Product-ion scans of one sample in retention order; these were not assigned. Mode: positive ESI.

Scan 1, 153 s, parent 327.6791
114.0241; 3,
131.0561; 2,
132.0363; 3,
139.0077; 4,
141.0208; 3,
141.0581; 3,
142.0186; 38,
143.0209; 2,
159.0325; 2,
160.0280; 21,
169.0183; 5,
170.1183; 11,
174.0824; 5,
178.0400; 2,
183.0873; 3,
187.0300; 4,
188.1286; 51,
189.1319; 4,
204.0892; 2,
206.1382; 7,
214.0750; 15,
216.1077; 2,
225.1127; 100,
226.0739; 2,
226.1154; 5,
227.1084; 3,
231.0911; 2,
232.0855; 6,
244.0855; 19,
245.0852; 2,
262.0972; 12,
263.1012; 2,
280.1073; 3

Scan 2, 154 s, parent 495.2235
114.0267; 3,
139.0077; 3,
142.0194; 39,
160.0288; 18,
169.0193; 3,
178.0400; 4,
187.0299; 3,
188.0190; 3,
204.0931; 3,
205.0367; 3,
214.0754; 28,
215.0784; 5,
217.0847; 3,
226.0750; 9,
232.0861; 13,
242.0718; 3,
244.0860; 100,
245.0882; 14,
246.0868; 3,
262.0971; 92,
263.1003; 11,
264.0969; 4,
272.0810; 8,
280.1081; 12,
281.1112; 3,
290.0919; 71,
291.0941; 7,
308.1024; 18,
309.1065; 3,
319.1518; 4,
344.1412; 5,
356.1377; 3,
374.1479; 33,
375.1561; 6,
392.1561; 4,
449.2190; 10

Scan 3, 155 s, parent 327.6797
102.0569; 3,
114.0248; 4,
123.0478; 2,
131.0542; 2,
132.0349; 3,
132.0543; 3,
139.0076; 4,
141.0240; 2,
141.0581; 3,
142.0188; 42,
143.0202; 3,
157.0174; 2,
158.1169; 3,
160.0291; 17,
160.0798; 3,
169.0146; 3,
170.1185; 10,
174.0812; 5,
178.0411; 3,
187.0266; 2,
188.1291; 44,
189.1327; 6,
196.0669; 2,
206.1397; 8,
213.0773; 2,
214.0750; 19,
215.0793; 2,
216.1083; 4,
225.1127; 100,
226.1143; 4,
227.1077; 3,
232.0850; 7,
244.0859; 21,
245.0914; 2,
262.0963; 13,
263.0995; 2

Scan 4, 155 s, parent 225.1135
100.9930; 5,
107.0429; 5,
111.0154; 10,
112.0804; 5,
113.9870; 6,
114.0237; 17,
124.0104; 11,
129.0240; 10,
131.0002; 6,
131.0599; 6,
138.0220; 7,
139.0081; 25,
140.0044; 9,
141.0230; 9,
142.0188; 100,
142.1208; 10,
143.0195; 9,
147.0344; 5,
152.1076; 6,
156.0348; 7,
157.0161; 14,
158.0109; 5,
159.0340; 6,
160.0285; 23,
169.0164; 6,
170.1192; 57,
171.1217; 5,
175.0277; 7,
177.0437; 6,
178.0428; 11,
187.0283; 10,
188.1294; 36,
201.0799; 5,
205.0409; 7,
206.1385; 8,
214.0748; 17

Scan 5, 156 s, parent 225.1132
96.0852; 6,
100.9914; 9,
102.0553; 7,
113.0590; 7,
113.9883; 9,
114.0222; 10,
123.0504; 6,
124.0763; 10,
129.0247; 11,
132.0347; 11,
138.0266; 10,
139.0072; 25,
140.0021; 6,
141.0240; 15,
142.0184; 100,
142.0863; 8,
143.0225; 11,
152.1075; 9,
156.0331; 16,
157.0178; 17,
159.0340; 13,
160.0304; 31,
168.0341; 8,
168.1027; 6,
169.0161; 8,
170.1185; 52,
171.1207; 10,
174.0426; 7,
175.0278; 9,
187.0257; 8,
188.1277; 34,
189.1291; 6,
192.0557; 7,
206.1378; 9,
214.0743; 18,
225.1135; 6

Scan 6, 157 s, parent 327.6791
102.0567; 3,
114.0240; 4,
123.0482; 2,
129.0216; 3,
132.0355; 3,
132.0530; 3,
139.0087; 4,
141.0213; 5,
141.0577; 4,
142.0183; 31,
157.0198; 3,
160.0288; 15,
160.0799; 3,
170.1168; 12,
174.0806; 5,
178.0422; 3,
183.0887; 2,
187.0290; 3,
188.1281; 49,
189.1302; 5,
196.0626; 3,
204.0899; 3,
206.1379; 10,
207.1394; 2,
214.0761; 15,
215.0769; 3,
216.1064; 4,
225.1124; 100,
226.1145; 5,
227.1099; 3,
231.0904; 2,
232.0858; 6,
244.0857; 19,
245.0867; 3,
262.0976; 14,
280.1095; 2

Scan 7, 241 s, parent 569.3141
569.3126; 100

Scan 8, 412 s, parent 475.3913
183.1742; 5,
184.1777; 3,
236.1679; 17,
240.2325; 100,
241.2359; 22,
242.2368; 3,
328.2140; 2,
385.2764; 2,
475.3926; 6

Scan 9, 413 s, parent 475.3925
102.0927; 3,
183.1748; 6,
236.1684; 10,
240.2325; 100,
241.2353; 18,
475.3932; 6

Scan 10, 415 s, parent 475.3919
236.1667; 11,
240.2329; 100,
241.2366; 19,
242.2366; 5,
385.2762; 6,
475.3982; 6

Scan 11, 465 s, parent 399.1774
142.9410; 5,
281.2472; 2,
282.2781; 37,
283.2808; 7,
296.2947; 100,
297.2970; 28,
319.2234; 3,
399.1783; 22

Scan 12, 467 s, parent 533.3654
399.1824; 4,
533.3655; 100

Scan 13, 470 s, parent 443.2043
142.9395; 23,
275.1875; 2,
363.2484; 4,
443.2047; 100

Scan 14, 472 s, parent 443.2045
142.9388; 18,
193.0693; 3,
195.0632; 2,
261.1718; 3,
319.2238; 4,
363.2471; 7,
443.2036; 100

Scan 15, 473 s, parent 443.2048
142.9397; 35,
195.1229; 10,
282.2809; 6,
363.2497; 9,
363.3102; 12,
370.1890; 4,
370.6880; 7,
437.1860; 6,
443.2032; 100

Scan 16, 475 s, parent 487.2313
142.9390; 11,
363.2404; 2,
365.1431; 4,
367.2835; 8,
383.1556; 6,
401.1709; 4,
407.2695; 4,
419.1735; 9,
420.1880; 4,
437.1894; 3,
438.1955; 2,
487.2317; 100

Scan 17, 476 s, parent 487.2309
133.0857; 12,
142.9393; 11,
239.1496; 4,
363.2436; 4,
367.2821; 4,
383.1570; 7,
401.1677; 5,
407.2741; 6,
419.1758; 10,
420.1827; 3,
437.1861; 8,
487.2309; 100

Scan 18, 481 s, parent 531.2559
133.0887; 9,
142.9404; 7,
411.3019; 8,
531.2543; 100

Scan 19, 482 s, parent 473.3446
115.9645; 10,
473.3452; 100

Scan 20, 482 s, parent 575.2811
455.3337; 13,
456.3341; 5,
495.3285; 4,
575.2818; 100

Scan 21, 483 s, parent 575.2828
455.3361; 15,
456.3476; 4,
495.3209; 3,
575.2829; 100

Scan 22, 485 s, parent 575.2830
239.0882; 3,
455.3327; 11,
456.3433; 4,
457.3442; 3,
495.3219; 5,
496.3302; 3,
575.2825; 100

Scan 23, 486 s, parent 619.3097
499.3593; 11,
617.4107; 3,
619.3090; 100

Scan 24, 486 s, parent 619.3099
499.3571; 6,
500.3612; 4,
539.3566; 2,
619.3100; 100

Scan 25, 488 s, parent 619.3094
239.0862; 1,
309.1301; 1,
499.3594; 7,
500.3657; 3,
501.3709; 1,
539.3523; 2,
540.3571; 1,
619.3099; 100

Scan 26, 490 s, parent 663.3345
543.3872; 9,
544.3912; 3,
661.3994; 4,
663.3357; 100

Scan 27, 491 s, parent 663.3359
543.3853; 5,
544.3928; 1,
561.4042; 1,
563.4050; 1,
583.3697; 1,
584.3838; 1,
661.3889; 1,
663.3362; 100

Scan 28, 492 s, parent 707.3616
587.4125; 5,
606.4246; 2,
607.4249; 2,
705.4257; 2,
707.3622; 100

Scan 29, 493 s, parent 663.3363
133.0842; 1,
239.0861; 1,
543.3903; 6,
544.3882; 2,
545.3826; 1,
661.3990; 1,
663.3365; 100

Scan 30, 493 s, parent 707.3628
587.4155; 3,
588.4197; 2,
606.4264; 2,
607.4285; 2,
608.4280; 1,
705.4211; 1,
707.3620; 100

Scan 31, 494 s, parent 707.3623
587.4138; 4,
588.4189; 1,
605.4176; 1,
606.4208; 2,
607.4287; 2,
627.4106; 1,
705.4208; 1,
707.3617; 100

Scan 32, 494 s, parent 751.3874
631.4512; 2,
649.4581; 2,
650.4534; 2,
651.4506; 5,
749.4299; 2,
751.3852; 100

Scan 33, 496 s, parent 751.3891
133.0888; 2,
631.4329; 4,
650.4551; 3,
651.4476; 3,
751.3875; 100

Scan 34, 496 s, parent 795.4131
694.4808; 5,
695.4800; 4,
795.4117; 100

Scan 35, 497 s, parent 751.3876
751.3867; 100

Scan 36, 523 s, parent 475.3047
175.0260; 5,
189.0414; 8,
331.1904; 6,
473.3432; 100,
475.3103; 16

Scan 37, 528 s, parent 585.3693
166.0889; 6,
177.1112; 5,
377.2160; 5,
585.3708; 100

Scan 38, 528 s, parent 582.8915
133.0886; 100,
144.0786; 68,
166.0905; 83,
221.1365; 62,
255.2346; 47,
289.1580; 61

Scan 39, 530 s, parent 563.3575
133.0871; 4,
377.2077; 3,
427.2043; 4,
561.3986; 23,
563.3560; 100

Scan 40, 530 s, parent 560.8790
133.0876; 43,
144.0752; 52,
177.1122; 100,
333.1897; 79,
427.2100; 81

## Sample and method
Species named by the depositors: Homo sapiens
Instrument: maXis
Preparation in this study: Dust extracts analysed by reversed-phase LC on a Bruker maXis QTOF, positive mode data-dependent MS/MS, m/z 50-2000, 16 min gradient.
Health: no asthma
Material: child mattress dust
Project: Mattress Dust
MassIVE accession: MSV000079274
